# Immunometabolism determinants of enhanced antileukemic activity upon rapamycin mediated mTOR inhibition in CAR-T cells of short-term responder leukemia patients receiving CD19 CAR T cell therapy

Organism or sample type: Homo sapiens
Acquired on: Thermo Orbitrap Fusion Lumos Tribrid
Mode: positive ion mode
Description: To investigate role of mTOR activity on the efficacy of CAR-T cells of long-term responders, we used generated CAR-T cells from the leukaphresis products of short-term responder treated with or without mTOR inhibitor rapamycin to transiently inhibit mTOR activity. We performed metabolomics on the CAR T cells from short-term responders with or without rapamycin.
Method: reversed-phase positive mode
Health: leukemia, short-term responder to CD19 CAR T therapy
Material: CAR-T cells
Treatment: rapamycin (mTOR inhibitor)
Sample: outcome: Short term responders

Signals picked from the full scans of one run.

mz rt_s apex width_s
509.2728 978 4.8e5 4
455.2645 979 6.8e5 11
425.1786 979 6.1e5 7
337.1260 979 6.1e5 5
191.1067 979 6.0e5 39
126.1025 979 1.6e6 6
513.3870 979 1.5e6 5
112.0869 979 1.2e6 6
369.1519 979 8.5e5 10
552.5353 979 7.1e5 18
601.5184 979 5.6e5 4
469.2041 979 5.5e5 7
519.4027 979 5.2e5 5
512.3068 979 4.9e5 3
407.2043 980 8.7e5 44
471.2573 980 7.9e5 6
475.2513 980 7.4e5 10
215.1277 980 6.4e5 8
161.0961 980 6.3e5 23
362.2534 980 5.6e5 6
426.2183 980 5.5e5 9
599.3411 980 5.1e5 6
537.3044 980 4.8e5 3
464.2486 981 6.2e5 6
571.2724 981 6.0e5 12
351.1416 981 6.0e5 4
357.1518 981 1.3e6 37
527.2462 981 8.6e5 5
349.1993 981 7.3e5 33
519.2771 981 7.2e5 10
513.2303 981 6.9e5 7
577.4441 981 6.7e5 12
484.2592 981 6.5e5 5
243.1228 981 6.0e5 42
343.2111 981 5.5e5 8
561.4495 981 5.3e5 9
518.2638 981 5.3e5 4
577.1262 982 1.4e6 3
491.3734 982 1.2e6 5
511.2513 982 1.1e6 40
281.0509 982 1.0e6 3
400.2023 982 8.1e5 11
597.3249 982 7.0e5 13
475.2146 982 6.8e5 10
228.2323 982 6.4e5 21
419.1889 982 6.3e5 5
545.2570 982 5.8e5 4
611.1680 982 1.7e6 4
299.0620 982 1.6e6 5
413.2151 982 1.4e6 40
593.1573 982 1.3e6 5
308.0259 982 1.2e6 3
612.1689 982 1.2e6 4
485.2357 982 1.1e6 41
322.0779 982 1.0e6 4
373.0808 982 9.8e5 3
297.0825 982 9.0e5 4
431.1886 982 6.3e5 7
547.4339 982 6.1e5 5
786.6007 982 5.9e5 9
648.4256 983 1.2e6 6
248.1700 983 7.1e5 8
559.5168 983 6.4e5 6
521.5290 983 6.2e5 4
223.1694 983 5.9e5 9
543.2779 983 5.6e5 8
509.2728 983 5.4e5 4
154.0863 983 5.1e5 4
493.4247 983 5.1e5 6
778.2294 984 7.2e5 9
532.3121 984 5.1e5 6
520.3116 984 5.1e5 4
406.2801 985 6.2e5 11
437.2541 985 6.0e5 7
703.2138 985 5.7e5 5
365.2339 985 7.9e5 22
318.2276 985 7.7e5 7
179.1431 985 7.0e5 5
339.2159 985 5.8e5 8
123.0935 985 4.2e5 4
456.2281 986 7.2e5 6
209.1536 986 6.0e5 11
533.4552 986 4.6e5 6
479.4819 986 1.0e6 11
498.4517 986 9.9e5 20
430.2439 986 7.6e5 11
481.4251 986 7.6e5 12
386.2533 986 6.3e5 7
496.5085 986 6.3e5 7
526.4307 986 5.8e5 9
1002.2737 986 5.7e5 3
545.4546 986 5.6e5 5
505.4231 986 5.2e5 5
339.2892 986 4.9e5 5
788.6108 986 4.4e5 4
105.9537 987 1.2e6 7
503.4071 987 1.1e6 11
169.1223 987 6.2e5 10
276.1805 987 5.3e5 8
681.4268 988 1.1e6 7
290.1965 988 6.7e5 5
388.2017 988 6.3e5 11
507.4404 988 6.1e5 7
170.1175 989 5.7e5 4
319.1944 989 5.4e5 6
571.3088 989 8.2e5 22
215.1276 989 6.6e5 14
221.1538 989 5.8e5 4
336.2381 989 5.5e5 6
311.2218 989 5.5e5 7
480.2805 989 5.4e5 6
850.2503 990 1.1e6 20
335.1466 990 8.4e5 17
467.3002 990 7.8e5 6
527.2828 990 7.4e5 27
500.2543 990 5.4e5 4
381.1519 991 6.6e5 14
704.2123 991 6.1e5 5
217.1048 991 1.0e6 78
147.1168 991 6.1e5 29
314.1961 991 5.6e5 5
534.3277 991 5.3e5 6
166.0862 991 5.2e5 7
399.1629 991 5.0e5 8
237.1104 992 8.9e5 28
253.1048 992 6.3e5 8
547.2723 992 6.1e5 13
629.3143 992 5.7e5 5
149.1325 992 5.6e5 5
786.6000 992 5.1e5 4
1223.3394 992 9.6e5 35
338.2174 992 7.8e5 32
279.2317 992 6.9e5 6
181.0861 992 6.4e5 6
851.2505 993 1.2e6 20
682.4587 993 1.2e6 7
293.1739 993 1.1e6 37
443.2624 993 1.0e6 38
465.2461 993 9.7e5 40
513.2303 993 8.4e5 14
379.2103 993 7.4e5 26
504.3172 993 5.1e5 5
595.3094 993 5.0e5 7
710.4899 994 1.2e6 6
307.1522 994 1.1e6 42
1220.3425 994 1.0e6 30
301.1643 994 8.8e5 27
426.2181 994 8.4e5 28
122.1019 994 8.4e5 4
552.5349 994 7.9e5 10
1002.2745 994 6.8e5 10
423.2745 994 6.7e5 4
419.1888 994 6.6e5 27
629.5487 994 6.3e5 7
624.5923 994 5.6e5 9
383.1676 994 1.8e6 37
695.4425 994 1.5e6 7
1076.3014 994 1.3e6 20
687.4143 994 1.2e6 5
556.1715 994 1.1e6 5
481.2780 994 9.1e5 40
537.2669 994 8.0e5 7
265.1047 994 7.5e5 33
607.3902 994 7.4e5 13
239.1490 994 6.6e5 9
458.2431 994 6.6e5 5
145.1699 994 6.5e5 13
161.1325 994 6.5e5 6
463.4146 994 5.7e5 13
314.1667 994 5.3e5 10
708.6846 994 5.2e5 4
381.3361 994 5.1e5 7
366.2121 994 5.0e5 7
613.3183 995 6.8e5 3
437.2531 995 6.2e5 8
251.1265 995 1.4e6 30
335.2203 995 9.0e5 17
279.1582 995 8.7e5 63
852.2481 995 8.6e5 13
1151.3181 995 7.1e5 5
510.2909 995 6.9e5 6
442.2125 995 6.7e5 5
230.1397 995 6.4e5 8
545.4550 995 5.8e5 8
511.2886 995 5.7e5 9
474.2384 995 5.5e5 4
507.4767 996 1.8e6 10
529.2617 996 1.3e6 27
439.1938 996 1.1e6 32
395.1676 996 1.0e6 38
453.2466 996 1.0e6 38
529.4592 996 1.0e6 9
505.4612 996 9.7e5 11
421.2201 996 9.2e5 18
479.2621 996 8.7e5 19
351.1413 996 7.6e5 28
383.2425 996 7.0e5 21
302.1599 996 6.3e5 24
404.1972 996 5.4e5 12
725.5297 997 1.2e6 25
